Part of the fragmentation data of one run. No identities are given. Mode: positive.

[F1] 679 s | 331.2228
Mass	119.0043	123.0794	135.1161	193.0837	195.0991	215.1209	217.0871	219.0976	221.1055	228.9969	229.1084	240.2643	241.2680	243.0893	250.1500	258.9843	263.1245	265.1707	273.1446	275.1581	278.1476	279.2507	283.1591	284.0809	302.1804	315.1459	317.1631	329.1981
I	52	43	86	79	77	50	61	70	64	32	59	48	54	80	86	89	80	66	71	57	39	34	75	100	80	71	66	63

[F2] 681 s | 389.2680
Mass	104.9892	112.9750	125.1616	178.9879	181.1141	188.9899	231.8522	233.1146	237.1034	247.1216	249.1815	251.1238	263.1265	263.1588	279.1212	279.1943	287.2027	291.1594	294.1489	303.1501	303.1883	305.2886	321.0994	323.2536	331.1912	341.1915	345.1978	387.2242
I	63	59	61	69	54	60	80	59	61	56	63	96	77	59	60	57	56	56	73	60	63	71	67	70	100	70	70	90

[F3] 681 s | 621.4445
Mass	137.0596	137.1225	175.1111	179.0681	193.0585	195.0881	211.0853	221.1442	226.9502	235.1277	237.1127	259.1607	261.1382	269.2443	281.1867	319.2332	341.1915	357.2361	393.2166	513.2130	520.5942	601.4239	618.7381	619.1016	619.1364	619.3448	619.3892	619.4234
I	32	33	31	30	35	35	34	31	65	30	32	29	53	31	37	30	31	29	29	34	32	42	35	30	39	48	100	48

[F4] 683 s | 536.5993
Mass	151.0824	153.0705	223.2105	243.1190	248.2070	268.3015	282.3099	284.2930	289.1035	320.1963	321.2407	359.2502	375.3350	392.9036	403.2442	403.2841	414.7845	429.3286	443.2302	447.2873	488.8044	495.2622	497.2809	508.5647	533.3604	533.6754	534.2700	534.5745
I	28	43	29	32	30	41	100	49	29	32	31	36	32	34	32	29	31	30	33	29	34	64	39	29	36	31	30	57

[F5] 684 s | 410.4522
Mass	107.0454	123.0803	133.8453	135.1160	137.1336	140.1442	155.1633	158.1544	159.1584	160.1615	165.1034	172.1677	179.1785	186.1840	187.1857	193.0791	252.2718	258.2852	268.1271	271.3076	277.1447	281.1485	295.1622	296.1547	323.1485	348.2140	374.1329	408.2366
I	12	11	11	10	11	10	11	100	23	11	12	39	10	21	10	14	10	10	12	11	11	11	11	14	13	10	12	11

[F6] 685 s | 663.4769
Mass	110.1064	123.0416	159.0348	173.0846	226.9478	251.1234	265.1237	293.1307	313.2109	335.2635	343.1447	365.1855	393.2696	414.2044	420.9275	432.3024	466.8726	482.2690	495.2625	496.2715	526.4345	551.3326	552.3310	607.3959	608.3962	661.4466	661.5126	661.5505
I	38	36	42	45	62	40	44	42	40	43	37	37	38	43	42	43	40	36	86	91	37	84	83	82	42	100	45	50

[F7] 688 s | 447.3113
Mass	95.0844	107.9651	156.1108	173.0794	180.9882	188.9838	190.9806	193.0778	239.1151	242.9250	293.1087	315.1815	331.2649	333.2421	344.1354	363.2161	385.2220	385.2688	387.2952	389.3129	391.2693	399.2245	401.2506	403.3005	441.1764	445.2405	445.2792	445.3463
I	29	26	27	26	29	73	31	26	37	26	27	26	34	26	29	25	26	46	27	32	30	41	27	29	27	46	100	97

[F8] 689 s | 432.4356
Mass	120.0840	155.1055	158.9638	216.0975	219.0912	219.8618	234.1189	235.1250	272.2183	275.1918	289.0952	291.1700	293.1432	293.1773	295.1770	311.2929	328.2762	335.1820	345.2777	347.1937	357.2668	364.1997	365.2146	373.2391	375.2475	413.2692	429.3282	430.1774
I	18	20	100	16	17	16	16	16	15	18	17	16	17	16	19	16	21	16	17	20	17	18	16	40	26	18	18	18

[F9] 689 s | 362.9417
Mass	123.0434	137.0552	158.9622	163.0781	179.1083	181.0447	181.0929	192.1472	194.0772	197.1035	209.0749	210.0776	213.0188	223.1737	226.9490	233.1120	235.1284	251.1211	296.1626	301.1770	303.1268	303.1948	303.2511	317.2170	360.2553	361.1770	361.2332	361.2685
I	12	12	73	14	11	11	12	14	14	11	11	12	11	11	35	11	11	23	14	11	12	22	25	12	30	28	65	100

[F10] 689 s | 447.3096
Mass	123.0380	152.1501	158.9669	177.0997	197.0784	199.8065	204.1484	209.0864	235.1189	263.1172	265.0579	268.2952	275.1403	277.1189	291.2006	301.9977	303.1541	307.1490	315.1819	333.2862	385.2319	387.2855	391.3250	393.2014	445.2428	445.2756	445.3599	445.5005
I	53	37	32	36	38	40	52	35	33	36	37	35	33	39	32	32	31	36	35	32	38	38	39	32	100	69	56	32

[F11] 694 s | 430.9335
Mass	112.1155	130.1535	132.9913	139.1669	158.9625	159.9684	205.0902	207.0846	223.2503	226.9506	226.9831	227.9518	250.8806	286.1643	298.3347	335.1846	361.2456	368.3659	375.2201	383.3991	388.3136	389.1573	409.2220	420.9246	429.2269	429.2679	429.3210	429.3342
I	9	9	7	7	55	7	8	8	10	100	8	13	9	11	9	9	7	9	7	8	7	7	7	8	13	12	22	11

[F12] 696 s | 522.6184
Mass	123.1198	157.9332	169.1566	192.1763	195.0983	211.1305	223.1276	254.2802	255.2905	270.3138	279.1165	282.3178	284.2995	291.1580	315.1728	336.8764	341.3627	375.2188	420.8210	443.0449	458.3830	491.3013	504.3707	519.3118	520.3605	520.4105	520.5788	520.8245
I	26	19	19	19	20	20	19	21	20	43	25	20	25	19	28	27	23	19	25	19	19	20	20	22	22	21	100	19

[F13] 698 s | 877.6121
Mass	101.1140	123.0705	174.9371	212.1152	213.1078	214.1440	215.0904	215.1240	216.1284	217.0087	217.0430	217.1022	218.2120	266.9335	399.0593	400.1017	404.8974	424.4440	436.0904	494.3521	497.5302	743.5567	748.9885	831.2073	844.5851	862.9040	874.7430	875.6113
I	9	7	7	12	22	6	12	100	10	8	7	31	11	7	9	7	7	7	7	8	6	7	7	7	8	7	7	7

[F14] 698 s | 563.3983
Mass	123.0440	149.0891	149.1328	158.9629	187.0956	223.0096	226.9492	227.9635	234.1488	277.1426	289.9106	293.1357	295.1428	324.0017	343.0540	363.1588	374.3726	427.3254	463.7870	489.3244	499.3965	504.3440	516.3013	560.4397	561.3336	561.3651	561.4132	561.4514
I	13	10	10	56	11	12	100	14	12	13	12	11	13	12	14	12	16	12	11	11	11	11	11	11	26	18	17	14

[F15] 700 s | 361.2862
Mass	102.9519	108.0957	111.1129	119.0872	123.0400	132.9849	134.0912	158.9622	160.9805	172.1113	183.1371	191.1471	205.0796	207.1283	226.9544	231.0170	235.1251	275.1655	285.1528	289.1394	291.2245	293.1481	301.1718	303.1508	303.1855	304.1983	305.2024	359.2165
I	18	22	20	20	28	21	19	100	22	28	23	27	26	27	36	20	21	25	23	30	19	29	19	19	20	20	28	33

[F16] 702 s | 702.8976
Mass	158.9623	174.9944	175.0260	191.0303	226.9501	227.9477	228.9490	230.9308	235.1309	294.9365	309.1317	362.9226	363.9286	381.2227	427.2890	428.3264	430.9094	436.8000	477.3205	487.3655	641.6284	663.4421	671.4567	699.4719	699.6357	700.5475	700.6025	700.9697
I	19	5	5	5	100	10	6	5	5	17	8	26	7	5	5	6	22	5	6	5	6	5	6	15	7	5	9	8

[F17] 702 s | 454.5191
Mass	123.1253	125.0609	139.1031	150.9926	152.0805	153.0270	184.9775	185.0100	191.0303	191.1817	210.0735	226.2511	230.2456	242.2451	254.2799	258.2785	259.1276	261.0921	263.1318	268.2932	273.1107	279.2032	362.2479	407.2224	436.4872	437.4924	452.2688	452.4723
I	37	39	32	31	30	31	37	37	29	31	35	63	55	37	100	42	30	31	39	31	38	34	30	32	64	31	35	39

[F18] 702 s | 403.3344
Mass	134.1134	140.0791	150.0891	165.1272	166.0517	195.0943	217.0834	226.9586	231.1002	231.1274	251.1274	261.1468	267.9352	269.2954	280.1118	291.1106	293.1415	304.1790	307.1437	313.1974	331.2064	343.1525	347.2738	359.1545	371.1742	387.2661	401.2257	401.3112
I	42	32	37	37	37	45	33	37	35	41	39	31	35	32	43	38	55	41	38	39	32	34	46	35	31	34	55	100

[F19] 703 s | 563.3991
Mass	63.8996	124.0502	137.0963	158.9633	165.0837	179.1046	207.0983	209.1169	226.9483	251.1165	254.1408	254.2773	265.1439	282.3100	284.2946	291.1324	293.2540	317.8855	357.2403	378.2285	434.2247	510.5604	560.3190	560.4058	561.3653	561.4232	561.4427	561.8734
I	7	8	7	27	7	7	7	7	100	10	7	9	10	7	15	8	7	7	7	8	7	8	10	7	22	7	9	9

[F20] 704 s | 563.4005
Mass	85.9778	90.9778	101.1095	123.0213	158.9615	226.9472	251.1067	256.2587	280.1514	282.3105	283.3285	293.1411	293.1664	301.2455	303.0757	378.2667	403.2791	427.3266	454.4937	473.4012	510.5847	516.5250	520.3862	527.8134	560.3878	560.4990	561.2860	561.3463
I	8	8	7	7	36	100	8	11	7	11	8	7	7	7	7	9	7	7	7	7	7	7	7	7	18	8	9	22

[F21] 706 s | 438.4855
Mass	123.0396	123.0794	132.9868	151.1508	223.0988	233.9113	249.1845	251.1174	256.2561	263.1295	263.1521	263.1941	269.0743	284.2956	301.1659	309.1678	322.1950	323.1353	325.1743	349.2345	371.1621	373.2721	378.2298	379.2563	384.7765	399.4691	436.2615	436.3319
I	55	60	45	51	60	49	47	44	47	48	43	52	47	45	45	90	53	44	99	78	82	62	44	51	54	58	100	63

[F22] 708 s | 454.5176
Mass	111.1104	127.1129	141.1250	149.1303	154.0756	187.0302	187.9923	190.9786	209.0771	217.1250	219.8523	226.2500	227.2632	230.2467	233.0839	240.2584	249.1128	254.2819	258.2752	282.3078	317.1168	317.1629	325.3765	331.2961	385.2105	423.2186	436.4905	437.4801
I	16	19	16	21	16	17	16	16	15	19	20	100	16	60	16	15	16	59	87	28	17	15	19	16	19	18	89	31

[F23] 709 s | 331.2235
Mass	91.0504	99.0809	119.0804	135.1163	177.0283	179.0866	193.0915	202.0858	227.1423	233.0902	240.2612	269.2670	289.1487	289.2740	317.9079	320.8567	327.0974	329.1958	329.3366
I	50	83	56	74	57	91	57	87	20	61	33	68	65	100	50	37	50	35	70

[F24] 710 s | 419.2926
Mass	109.0639	123.0440	134.0955	143.0896	162.1083	165.0514	203.0517	233.1084	247.1840	263.1618	265.1902	275.1152	291.1660	293.1282	293.1562	295.1600	297.8779	305.2224	309.1573	319.1996	333.2019	357.3111	358.2410	360.2544	373.2952	417.2677	417.2948	417.3618
I	31	33	29	28	30	29	33	27	30	28	27	29	36	38	38	31	35	33	27	39	28	27	56	29	43	100	73	43

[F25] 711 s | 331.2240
Mass	81.0225	114.0839	153.8655	159.0788	175.1027	203.1478	219.1031	232.2063	235.1362	240.2638	248.0950	252.7850	259.1440	261.1472	263.1161	265.1735	271.1411	273.1605	275.1279	276.1357	303.1632	328.2028	329.1843
I	63	68	66	47	90	100	51	56	66	49	46	19	71	58	46	51	53	54	81	54	75	46	47

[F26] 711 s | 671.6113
Mass	123.0946	158.9597	226.9506	242.9244	283.2511	289.1380	327.2263	336.9356	362.9296	370.2091	376.3232	376.3502	377.2738	430.9165	433.3069	447.2873	459.4146	469.3235	572.5207	601.5776	614.5281	630.3758	669.4202	669.4980	669.5068	669.5490	669.5898	669.6400
I	39	36	73	45	53	43	36	60	52	36	42	49	36	41	42	38	52	46	41	43	54	49	83	40	57	100	92	56

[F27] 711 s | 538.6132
Mass	71.0702	109.1060	123.1167	124.0415	128.9482	133.9846	146.9989	157.1017	158.9784	169.0871	193.1962	195.0876	200.9778	236.9373	249.1589	254.2788	255.2903	268.3038	273.1539	282.3135	284.2945	286.3034	292.1716	326.2693	520.5441	535.5677	536.3682	536.5749
I	26	30	24	26	32	25	28	48	25	27	27	29	27	25	32	34	38	44	26	50	40	25	25	26	26	32	40	100

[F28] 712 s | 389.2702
Mass	132.9545	132.9797	157.0245	165.0507	177.1578	188.9785	192.1492	193.0801	194.0521	223.0896	251.1327	273.1540	277.1389	293.1353	295.1951	299.1739	314.2133	321.9516	324.8580	329.1699	331.1482	333.1723	341.1908	345.1898	345.2764	386.8713	387.1804	387.2322
I	38	42	44	47	41	41	40	42	39	40	39	39	40	42	40	43	42	49	42	42	41	40	42	49	54	47	80	100

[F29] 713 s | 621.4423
Mass	101.0678	109.1032	123.0770	132.9889	141.1296	147.0882	155.1768	158.9596	179.0650	216.9156	226.1142	226.9475	239.1330	242.9213	276.1623	282.3183	285.2961	305.1460	335.2026	350.1085	444.3457	537.3091	553.3534	553.4143	618.5224	619.3658	619.4000	619.4816
I	38	35	35	36	35	35	39	59	41	85	38	94	37	35	38	52	35	42	48	38	40	37	46	43	62	38	100	55

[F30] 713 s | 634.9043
Mass	84.0823	135.1161	158.9626	206.1034	225.1105	226.9482	227.9554	237.1123	294.9347	359.1757	362.9225	363.0032	363.9420	417.2820	430.9131	431.9128	432.9164	435.2553	488.2859	501.5025	567.3375	569.2972	604.3995	631.4911	631.5721	632.3569	632.4772	632.4860
I	14	14	25	15	22	100	15	11	51	11	89	11	12	11	46	11	12	12	15	13	17	18	11	23	15	15	14	16

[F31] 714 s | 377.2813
Mass	121.1000	130.0832	130.9928	138.9816	153.0742	163.0752	173.1306	189.1813	195.0545	208.0453	210.0165	212.1216	235.1335	263.1100	270.0513	277.1690	279.1808	293.1935	303.1810	317.1275	317.2303	319.1441	333.1836	360.2592	375.1985	375.2431	375.2912	375.3398
I	30	46	39	29	35	36	38	38	32	32	34	38	35	31	32	30	39	31	31	32	35	30	37	30	98	100	37	35

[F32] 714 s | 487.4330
Mass	123.0374	177.1104	187.1582	193.0848	199.2212	249.1472	266.1049	275.1580	279.1641	291.2168	293.1731	319.2242	351.2196	373.2335	403.3234	414.9457	419.2832	427.2805	429.2623	429.3279	431.2552	431.3401	443.3818	445.2614	456.2395	471.3443	485.3143	485.3965
I	47	46	56	50	48	46	45	55	54	43	50	45	54	44	69	48	45	49	65	55	52	75	47	45	44	64	62	100

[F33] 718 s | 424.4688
Mass	121.0616	125.0969	133.0832	139.0191	147.1173	152.1153	161.1340	167.1569	172.1707	174.1823	179.0705	179.1078	186.1858	187.1826	197.0722	219.1269	225.1099	251.1226	263.1229	287.0843	287.1585	289.1959	307.1830	345.2472	357.2394	364.1834	366.1917	422.2546
I	48	46	49	56	56	60	46	60	95	47	53	68	100	55	53	47	56	48	47	48	51	47	51	66	47	58	48	60

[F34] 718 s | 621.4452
Mass	109.0971	112.1155	123.1134	125.0679	158.9635	173.1515	174.9476	195.2130	213.2594	216.9191	226.9467	274.8774	283.1254	284.2954	291.0843	363.1852	417.3103	449.2432	451.1816	463.2494	479.3329	515.8489	551.2817	589.4561	591.3809	618.5590	618.6679	619.4986
I	48	53	53	53	100	46	72	47	57	81	89	46	48	52	51	45	45	45	48	53	46	56	52	49	47	46	51	53

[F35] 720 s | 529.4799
Mass	133.0858	159.1118	181.0846	193.0805	226.9550	270.3230	276.7751	284.9774	291.1695	393.2638	395.2091	399.3658	415.2397	417.2295	420.8801	438.3297	443.3905	461.2403	471.3684	496.3369	510.8078	511.3477	526.3082	526.3414	526.6042	527.3444	527.4116	527.4465
I	41	41	37	38	58	37	38	39	35	39	51	37	40	36	45	37	40	39	37	37	35	61	39	43	100	66	67	57

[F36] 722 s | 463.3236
Mass	107.9729	123.0745	147.1121	193.0769	202.9886	207.1041	220.1321	249.1774	250.1838	261.0599	261.1114	277.1394	319.2232	329.1693	335.1801	343.0456	372.1987	373.2247	401.2340	401.2943	403.2652	405.2166	443.3040	461.1811	461.2406	461.2863	461.3272	461.3425
I	29	24	21	22	22	27	20	25	22	21	20	20	21	21	23	26	22	60	34	34	36	26	34	22	50	100	45	42

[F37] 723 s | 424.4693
Mass	121.0274	139.1079	172.1697	200.1997	205.1923	217.0336	218.0493	228.2347	229.2403	238.2623	254.0583	255.1127	267.0790	276.1585	277.2146	285.1376	296.3330	297.3378	307.1472	313.1833	316.1420	324.3303	355.1273	389.1917	421.3115	422.1371	422.2392	422.3662
I	27	33	100	28	28	28	30	32	28	31	30	27	30	28	28	35	28	29	31	27	32	30	29	27	28	31	28	27

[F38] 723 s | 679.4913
Mass	150.1184	226.9487	241.0261	246.0766	270.2206	270.9730	339.4094	341.0247	343.0161	355.0663	359.0229	401.2598	429.0796	429.1021	429.1465	430.9096	435.1211	551.3209	607.3889	608.3997	636.2302	662.9473	663.4598	664.4556	665.4505	676.7771	677.4362	677.4968
I	41	72	43	48	44	70	41	83	52	63	89	41	56	54	41	54	41	100	85	59	44	42	46	65	58	83	99	50

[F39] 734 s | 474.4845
Mass	107.9671	116.0514	123.0424	125.0947	133.0580	149.0721	165.0459	172.1135	176.0445	181.0443	207.1363	267.1222	304.1175	305.1006	333.2930	335.1885	347.2584	361.2367	368.1942	370.1752	401.2826	406.2643	409.0291	409.1780	420.2921	461.7660	471.3487	472.2950
I	43	57	35	37	36	48	38	100	44	36	35	36	40	49	44	35	36	36	36	43	37	35	36	57	39	40	67	50

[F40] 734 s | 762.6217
Mass	97.0645	137.0572	226.9486	237.1430	265.1059	280.2160	286.9630	305.1736	322.1985	335.1958	352.9016	354.9222	362.9289	392.2144	420.8777	421.2557	496.8156	522.5970	526.3582	563.3057	578.2508	593.4110	650.4755	687.6510	759.5861	759.6205	759.6664	760.0486
I	31	33	52	34	31	32	36	33	41	32	36	35	67	31	33	31	36	100	39	38	33	32	48	32	44	41	49	31

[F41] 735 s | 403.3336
Mass	122.1015	135.0004	139.0825	152.0319	158.9585	195.1519	221.1114	249.1091	249.1405	249.1801	252.1245	266.0400	275.2571	277.2122	296.1422	313.1969	315.2024	331.2213	345.1816	345.2415	360.2592	361.2043	363.2043	387.2461	387.2831	400.3446	401.2226	401.2709
I	41	32	36	30	33	36	33	37	36	65	37	30	33	33	32	100	30	66	35	32	33	50	31	37	33	36	31	79

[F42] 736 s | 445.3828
Mass	109.1016	123.0443	125.1062	165.0872	174.9349	183.0621	188.9985	206.0926	233.1120	235.0945	245.1859	257.0794	265.0061	267.0383	273.1683	289.2171	305.8458	334.1625	359.1579	374.1657	377.2559	385.2031	387.2233	390.2981	403.3050	443.2738	443.3129	443.3448
I	49	39	44	42	48	42	49	43	42	39	46	39	57	44	40	41	42	39	44	44	41	45	50	46	44	40	67	100

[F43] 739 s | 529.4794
Mass	161.0562	167.0442	181.0822	226.9498	231.0592	234.0824	255.1491	260.1393	264.1287	272.3168	274.1197	297.1404	301.1543	301.2061	315.1183	335.2075	397.0509	442.2311	443.3602	444.3012	465.2680	470.3262	496.8366	526.5919	527.3328	527.3636	527.4099	527.4410
I	39	37	36	48	41	42	46	35	41	36	35	38	36	52	41	50	39	41	38	37	38	37	41	97	72	42	50	100

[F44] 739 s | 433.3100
Mass	90.9728	107.0840	133.1042	136.1154	138.1455	158.9632	159.1773	159.9643	180.0766	201.0096	239.0569	263.1656	265.1129	301.1682	321.1605	321.1997	348.2874	355.6584	373.2322	388.2481	393.8094	413.2312	429.0624	431.2084	431.2667	431.3031	431.3521	431.3876
I	27	26	27	28	30	82	27	26	28	29	30	31	32	28	29	32	28	30	37	33	32	27	29	44	82	62	100	31

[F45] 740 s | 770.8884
Mass	108.0793	214.1334	226.9502	288.1931	293.1882	294.9411	331.1938	362.9255	362.9824	430.9133	437.2030	455.5194	467.8229	498.9030	566.2127	566.8885	566.9466	631.4299	701.4226	737.6077	767.3718	767.6332	767.6678	767.7260	768.5270	768.6566	768.6714	768.7252
I	16	17	58	18	21	26	18	46	17	100	16	17	15	57	14	51	16	15	15	17	16	29	25	33	17	27	22	20

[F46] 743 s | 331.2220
Mass	108.9440	111.1426	114.0635	119.0832	120.0495	123.0403	139.0739	146.1638	149.1362	162.1194	201.1232	205.0802	205.1172	213.0544	235.1411	240.2595	261.0623	263.1278	264.1102	271.1498	273.1429	276.1511	313.2038	329.1912
I	47	54	57	57	54	57	45	8	67	58	46	38	49	62	74	50	47	43	55	9	80	47	61	100

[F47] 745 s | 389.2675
Mass	108.0587	111.1173	132.9875	137.0975	146.9830	147.1182	155.1084	169.0857	177.1219	199.0987	205.1085	207.0658	221.1109	235.1409	279.1290	302.8777	313.1895	327.1638	329.1468	331.2300	333.1600	334.1720	335.1902	345.1974	358.0469	371.2310	387.2297	387.3869
I	48	55	56	61	60	55	54	44	53	48	45	48	46	46	66	45	46	45	47	48	47	44	44	53	47	54	100	44

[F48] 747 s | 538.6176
Mass	101.0628	126.0213	149.1098	155.1040	205.1234	207.0922	226.9492	229.1976	251.1238	254.2814	257.2597	271.3176	279.1186	282.3127	284.2928	286.3050	327.1828	337.0706	435.2258	492.5391	494.5466	497.2816	509.2936	517.6950	521.5424	536.3480	536.5808	536.6154
I	32	32	37	37	35	35	51	39	33	69	32	33	35	87	67	35	37	36	32	34	32	34	35	38	35	56	100	51

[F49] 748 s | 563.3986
Mass	79.0061	158.9635	167.0683	179.0667	209.0818	226.9518	239.0336	245.8546	250.1551	256.2676	275.1669	282.3106	284.2990	303.1142	305.1378	309.1667	325.0620	365.1900	369.0073	474.8981	495.2644	560.2579	560.3950	560.4401	561.3592	561.3756	561.4468	561.8702
I	8	47	9	9	14	100	9	9	10	10	10	15	15	9	9	11	10	11	9	9	9	10	12	14	13	27	17	11

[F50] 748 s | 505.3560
Mass	123.0869	147.0727	152.1608	153.0582	161.0899	181.1180	206.1508	207.0969	215.1138	226.9514	237.1480	289.1530	301.2043	302.2139	334.1971	343.2079	375.3252	399.3327	417.3301	431.3353	443.3492	445.3213	460.2995	464.5195	470.2684	503.3127	503.3676	503.4145
I	24	26	32	26	29	25	26	43	25	25	24	24	27	25	27	24	25	25	26	32	37	34	24	36	24	70	41	100

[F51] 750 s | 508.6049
Mass	158.9617	167.0933	169.0466	221.1863	232.0863	235.1345	238.0736	247.0817	254.2841	268.0218	281.8788	282.3134	291.1477	303.0298	315.2496	319.1738	389.2691	419.3355	462.4824	464.5178	488.2307	492.5039	493.5554	502.4188	505.3374	506.3405	506.3496	506.4207
I	33	33	35	35	31	33	35	35	48	38	33	37	44	35	31	32	38	36	31	45	33	42	37	34	100	65	63	37

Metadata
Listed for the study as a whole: Acropora, Porites
Instrument: maXis
Study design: Coral holobionts on remote reef islands were sampled along transects across the interface with competing algae or other corals. Samples A to E run from coral, through the interaction zone, into the competitor. The study tests how self versus non-self interactions change the coral metabolome.
Preparation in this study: Tissue discs extracted in 70% methanol/30% water; Bruker maXis qTOF, water-acetonitrile gradient with 0.1% formic acid, 0.5 ml/min, positive mode data-dependent MS/MS.
Material: coral or algae tissue disc
Transect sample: A
Extract: 70% methanol
Setting: Starbuck island
Method: maXis qTOF positive mode
Project: Southern Line Islands Coral Interactions metabolome
